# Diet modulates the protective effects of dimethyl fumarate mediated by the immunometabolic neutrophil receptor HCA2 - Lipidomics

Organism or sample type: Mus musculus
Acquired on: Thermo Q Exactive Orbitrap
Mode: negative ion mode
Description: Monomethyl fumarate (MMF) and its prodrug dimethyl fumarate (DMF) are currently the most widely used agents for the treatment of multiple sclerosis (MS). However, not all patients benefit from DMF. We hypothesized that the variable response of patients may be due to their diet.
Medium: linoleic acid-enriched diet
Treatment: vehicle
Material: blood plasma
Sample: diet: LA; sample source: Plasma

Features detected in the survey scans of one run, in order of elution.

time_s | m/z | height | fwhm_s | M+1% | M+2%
684 | 1688.099 | 4.4e5 | 14 | 87 | 60
684 | 784.551 | 3.1e5 | 14 | - | -
684 | 1757.092 | 2.1e5 | 14 | - | -
684 | 910.577 | 2.1e5 | 14 | - | -
684 | 1696.181 | 1.4e5 | 17 | 106 | -
687 | 892.608 | 6.0e5 | 18 | 68 | -
687 | 921.633 | 4.1e5 | 14 | - | -
687 | 793.622 | 4.1e5 | 14 | 55 | -
687 | 872.563 | 3.7e5 | 20 | - | -
687 | 1659.163 | 2.9e5 | 20 | - | -
687 | 1639.238 | 2.8e5 | 14 | - | -
687 | 2605.722 | 2.0e5 | 17 | 144 | -
687 | 582.547 | 1.9e5 | 14 | - | -
687 | 2674.710 | 1.3e5 | 17 | - | -
687 | 1766.175 | 1.2e5 | 17 | - | -
687 | 2564.762 | 1.1e5 | 43 | - | -
687 | 1028.537 | 1.1e5 | 14 | - | -
691 | 901.589 | 7.4e5 | 37 | 44 | -
691 | 1820.145 | 6.9e5 | 17 | 93 | 50
691 | 1102.543 | 6.3e5 | 11 | - | -
691 | 1888.130 | 3.5e5 | 14 | 106 | 64
691 | 815.633 | 3.0e5 | 14 | - | -
691 | 1727.153 | 1.5e5 | 17 | - | -
691 | 981.586 | 1.2e5 | 14 | - | -
691 | 1835.170 | 7.8e4 | 14 | - | -
694 | 762.567 | 6.6e5 | 17 | 53 | -
694 | 792.579 | 5.6e5 | 17 | - | -
694 | 789.615 | 4.5e5 | 13 | - | -
694 | 1596.122 | 3.6e5 | 24 | 96 | -
694 | 914.650 | 2.4e5 | 13 | - | -
694 | 362.167 | 1.0e5 | 63 | - | -
698 | 1016.584 | 8.0e5 | 24 | - | -
698 | 1710.187 | 7.9e5 | 40 | 87 | 54
698 | 1528.132 | 7.6e5 | 13 | 94 | 51
698 | 1646.126 | 4.0e5 | 17 | 135 | -
698 | 878.517 | 3.6e5 | 13 | - | -
698 | 780.592 | 2.9e5 | 17 | - | -
698 | 1652.222 | 2.6e5 | 14 | 110 | -
698 | 1606.188 | 2.1e5 | 10 | - | -
698 | 2545.786 | 2.1e5 | 21 | 150 | -
698 | 1626.205 | 1.9e5 | 31 | 98 | -
698 | 1723.193 | 1.7e5 | 28 | 106 | -
698 | 2614.773 | 1.7e5 | 21 | - | -
698 | 1480.889 | 1.5e5 | 21 | 88 | -
700 | 788.582 | 1.1e6 | 17 | 41 | -
700 | 2528.816 | 7.6e5 | 11 | 94 | 61
700 | 1784.204 | 7.0e5 | 14 | 91 | 61
700 | 1654.206 | 6.9e5 | 14 | 100 | 84
700 | 1623.137 | 5.1e5 | 17 | 49 | -
700 | 2390.751 | 4.3e5 | 14 | - | -
700 | 870.579 | 4.3e5 | 17 | 39 | -
700 | 2477.794 | 4.1e5 | 14 | 134 | -
700 | 2453.798 | 4.0e5 | 21 | 144 | 93
700 | 1562.150 | 2.6e5 | 14 | - | -
700 | 1680.221 | 2.5e5 | 33 | 79 | 109
700 | 1676.220 | 2.3e5 | 17 | 105 | 88
700 | 728.561 | 2.3e5 | 14 | - | -
700 | 2457.768 | 2.1e5 | 24 | - | -
700 | 2521.780 | 2.0e5 | 24 | 165 | -
700 | 2665.782 | 2.0e5 | 14 | - | -
700 | 962.609 | 1.7e5 | 17 | 75 | -
700 | 897.598 | 1.6e5 | 14 | - | -
700 | 1707.231 | 1.5e5 | 21 | - | -
700 | 2535.781 | 1.4e5 | 17 | - | -
700 | 1600.189 | 1.4e5 | 21 | 98 | -
700 | 2416.767 | 1.1e5 | 31 | - | -
704 | 724.530 | 8.5e5 | 14 | 37 | -
704 | 900.634 | 8.5e5 | 20 | 64 | 16
704 | 2571.798 | 5.4e5 | 14 | 152 | -
704 | 1828.189 | 5.0e5 | 24 | 120 | 84
704 | 848.581 | 4.7e5 | 30 | - | -
704 | 2441.790 | 3.3e5 | 14 | 119 | 101
704 | 788.546 | 3.0e5 | 14 | - | -
704 | 1658.195 | 2.8e5 | 26 | 75 | 73
704 | 874.604 | 2.3e5 | 27 | - | -
704 | 797.531 | 2.1e5 | 20 | - | -
704 | 2468.801 | 2.0e5 | 17 | 68 | -
704 | 2496.791 | 1.8e5 | 24 | - | -
704 | 2537.780 | 1.6e5 | 20 | 80 | -
704 | 970.586 | 1.3e5 | 34 | - | -
708 | 846.580 | 9.0e5 | 26 | - | -
708 | 1586.150 | 6.4e5 | 15 | 125 | 70
708 | 1472.883 | 5.3e5 | 15 | 90 | -
708 | 886.580 | 4.7e5 | 30 | - | -
708 | 1699.192 | 4.4e5 | 20 | 66 | 41
708 | 938.611 | 4.1e5 | 32 | 52 | -
708 | 2615.784 | 3.7e5 | 24 | 119 | -
708 | 2639.785 | 2.6e5 | 17 | 152 | 105
708 | 800.564 | 2.5e5 | 15 | - | -
708 | 1726.183 | 2.1e5 | 29 | 87 | 74
708 | 986.568 | 1.8e5 | 23 | - | -
708 | 1686.200 | 1.7e5 | 20 | - | -
708 | 2589.768 | 1.5e5 | 27 | 133 | -
708 | 2707.764 | 1.4e5 | 30 | 114 | -
708 | 2509.778 | 1.3e5 | 20 | 119 | -
708 | 760.548 | 1.3e5 | 21 | - | -
708 | 1155.606 | 1.1e5 | 27 | - | -
708 | 1104.788 | 1.1e5 | 24 | - | -
708 | 2563.777 | 9.6e4 | 18 | - | -
712 | 838.598 | 7.9e5 | 20 | 49 | -
